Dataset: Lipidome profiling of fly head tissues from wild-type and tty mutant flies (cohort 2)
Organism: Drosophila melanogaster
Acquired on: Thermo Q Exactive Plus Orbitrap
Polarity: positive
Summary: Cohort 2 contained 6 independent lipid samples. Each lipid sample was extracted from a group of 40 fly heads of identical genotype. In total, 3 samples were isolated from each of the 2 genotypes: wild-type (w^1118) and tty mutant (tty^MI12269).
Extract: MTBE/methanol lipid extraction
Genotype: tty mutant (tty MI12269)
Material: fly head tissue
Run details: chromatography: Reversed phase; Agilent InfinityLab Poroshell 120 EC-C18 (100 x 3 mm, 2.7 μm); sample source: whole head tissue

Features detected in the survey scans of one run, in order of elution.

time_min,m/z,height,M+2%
14.77,606.553,2.2e5,-
14.77,784.703,1.8e5,-
14.77,766.654,1.6e5,-
14.77,534.451,1.4e5,-
14.77,823.642,1.3e5,-
14.77,622.576,7.5e5,-
14.77,579.534,3.8e5,-
14.77,989.754,3.5e5,29
14.77,815.674,2.6e5,-
14.77,824.509,1.8e5,-
14.77,718.560,1.6e5,-
14.79,985.802,3.1e5,-
14.80,774.356,1.3e6,-
14.80,756.425,1.0e6,-
14.80,605.550,4.6e5,-
14.80,506.420,3.6e5,-
14.80,755.658,3.0e5,-
14.80,786.631,2.3e5,-
14.80,712.623,1.6e5,-
14.80,378.323,1.5e5,-
14.80,828.648,1.4e5,-
14.80,736.401,1.3e5,-
14.82,840.385,5.5e5,-
14.82,823.506,4.7e5,-
14.82,724.608,3.8e5,-
14.82,760.376,3.7e5,-
14.82,672.525,2.2e5,-
14.82,819.689,1.5e5,-
14.83,724.644,8.5e5,-
14.83,646.546,5.9e5,-
14.83,775.359,5.0e5,-
14.83,784.664,3.0e5,-
14.83,783.467,2.1e5,-
14.83,675.496,1.7e5,-
14.83,732.578,1.7e5,-
14.83,776.353,1.4e5,-
14.83,581.550,1.4e5,-
14.84,332.149,2.5e5,-
14.85,760.390,9.0e5,-
14.85,598.576,3.3e5,-
14.85,725.612,2.1e5,-
14.86,645.542,1.3e6,-
14.86,642.566,9.1e5,-
14.86,693.585,7.8e5,-
14.86,810.718,4.4e5,-
14.86,725.648,4.1e5,-
14.86,697.537,3.9e5,-
14.86,757.427,2.4e5,-
14.86,647.522,2.2e5,-
14.86,671.558,1.5e5,-
14.87,750.624,2.9e5,-
14.87,388.342,2.1e5,-
14.88,599.580,1.6e5,-
14.89,767.442,5.5e5,-
14.89,643.570,3.9e5,-
14.89,654.602,3.8e5,-
14.89,811.721,2.9e5,-
14.89,679.430,2.1e5,-
14.89,701.510,1.4e5,-
14.89,659.558,1.3e5,-
14.91,624.592,1.1e6,-
14.91,780.670,9.5e5,-
14.91,750.660,5.8e5,-
14.91,807.689,4.1e5,-
14.91,814.660,3.6e5,-
14.91,607.566,3.1e5,-
14.91,796.455,2.8e5,-
14.91,696.614,2.6e5,-
14.91,478.389,2.5e5,-
14.91,704.581,2.4e5,-
14.91,768.446,2.3e5,-
14.91,812.645,2.1e5,-
14.91,825.657,2.1e5,-
14.92,674.540,7.4e5,-
14.92,755.421,6.8e5,-
14.92,670.587,6.6e5,-
14.92,821.705,2.8e5,-
14.92,878.780,2.2e5,-
14.92,430.888,2.0e5,-
14.92,768.670,1.9e5,-
14.92,689.510,1.4e5,-
14.95,791.499,1.3e6,-
14.95,738.660,1.1e6,-
14.95,684.613,8.1e5,14
14.95,806.686,6.4e5,-
14.95,813.657,6.0e5,-
14.95,629.547,5.2e5,-
14.95,677.511,4.7e5,-
14.95,728.666,3.8e5,-
14.95,712.645,2.7e5,-
14.95,794.686,2.3e5,-
14.95,548.539,2.3e5,-
14.95,432.885,1.7e5,-
14.95,608.569,1.5e5,-
14.96,718.597,4.6e5,-
14.96,1012.830,1.9e5,-
14.97,820.701,5.2e5,-
14.97,787.642,3.1e5,-
14.97,708.602,2.8e5,-
14.97,843.704,2.1e5,-
14.97,756.671,1.5e5,-
14.97,904.795,1.4e5,-
14.98,711.553,7.3e5,-
14.98,832.701,3.4e5,-
14.98,783.689,3.3e5,-
14.98,719.600,2.5e5,-
14.98,393.315,2.2e5,-
14.98,738.624,2.1e5,-
14.98,697.606,1.7e5,-
14.98,826.660,1.4e5,-
14.98,795.689,1.3e5,-
15.01,699.552,1.3e6,17
15.01,696.602,7.2e5,-
15.01,838.749,5.5e5,-
15.01,782.686,5.1e5,-
15.01,659.591,5.1e5,-
15.01,776.675,3.1e5,-
15.01,810.709,1.9e5,-
15.02,710.629,9.8e5,-
15.02,520.436,2.4e5,-
15.02,650.608,1.6e5,-
15.02,899.756,1.6e5,-
15.02,460.363,1.5e5,-
15.02,698.630,1.7e5,-
15.02,852.764,1.3e5,-
15.03,764.675,9.6e5,-
15.03,703.526,6.6e5,-
15.03,797.784,5.6e5,-
15.03,754.681,5.4e5,-
15.03,839.672,4.2e5,-
15.03,769.556,3.2e5,-
15.04,642.603,3.1e5,-
15.05,802.387,4.9e5,-
15.05,600.592,2.2e5,-
15.05,833.704,1.8e5,-
15.05,812.697,1.6e5,-
15.06,668.618,3.7e5,-
15.06,780.697,2.9e5,-
15.06,315.122,2.4e5,-
15.06,869.720,2.1e5,-
15.06,770.559,1.7e5,-
15.06,673.607,1.4e5,-
15.07,868.416,3.2e5,-
15.07,748.608,2.6e5,-
15.07,315.174,1.6e5,-
15.07,776.639,1.3e5,-
15.08,784.457,8.3e5,-
15.08,675.553,8.2e5,-
15.08,809.705,8.0e5,-
15.08,864.764,6.0e5,-
15.08,798.787,3.7e5,-
15.08,722.618,3.1e5,-
15.08,858.716,1.9e5,-
15.08,813.699,1.4e5,-
15.08,834.717,1.2e6,-
15.08,732.613,9.6e5,-
15.08,736.645,8.5e5,-
15.08,725.568,7.4e5,-
15.08,752.640,7.0e5,-
15.08,768.698,5.6e5,-
15.08,765.679,5.5e5,-
15.08,790.690,4.6e5,-
15.08,851.537,3.7e5,-
15.08,704.530,3.2e5,-
15.08,840.675,3.1e5,-
15.08,788.407,1.8e5,-
15.10,778.655,4.2e5,-
15.10,626.608,2.7e5,-
15.10,492.404,2.0e5,-
15.10,737.568,1.9e5,-
15.11,726.571,3.8e5,-
15.11,730.545,2.4e5,-
15.11,795.571,2.2e5,-
15.14,711.620,7.1e5,-
15.14,729.542,3.7e5,-
15.14,822.717,2.9e5,-
15.14,861.736,2.8e5,-
15.14,795.474,2.7e5,-
15.14,716.579,1.7e5,-
15.14,783.571,1.5e5,-
15.15,794.712,3.8e5,44
15.15,717.542,1.7e5,-
15.15,751.584,1.3e5,-
15.16,647.458,6.7e5,-
15.16,749.547,2.9e5,-
15.16,925.771,1.5e5,-
15.16,849.736,1.4e5,-
15.17,702.571,1.0e6,-
15.17,819.530,7.0e5,-
15.17,783.452,4.5e5,-
15.17,841.689,3.8e5,-
15.17,758.628,3.3e5,-
15.17,823.721,2.2e5,-
15.17,652.623,2.0e5,-
15.17,380.279,2.0e5,-
15.17,782.568,1.4e5,-
15.17,865.688,1.3e5,-
15.17,699.593,1.3e5,-
15.19,648.461,3.0e5,-
15.19,563.915,1.4e5,-
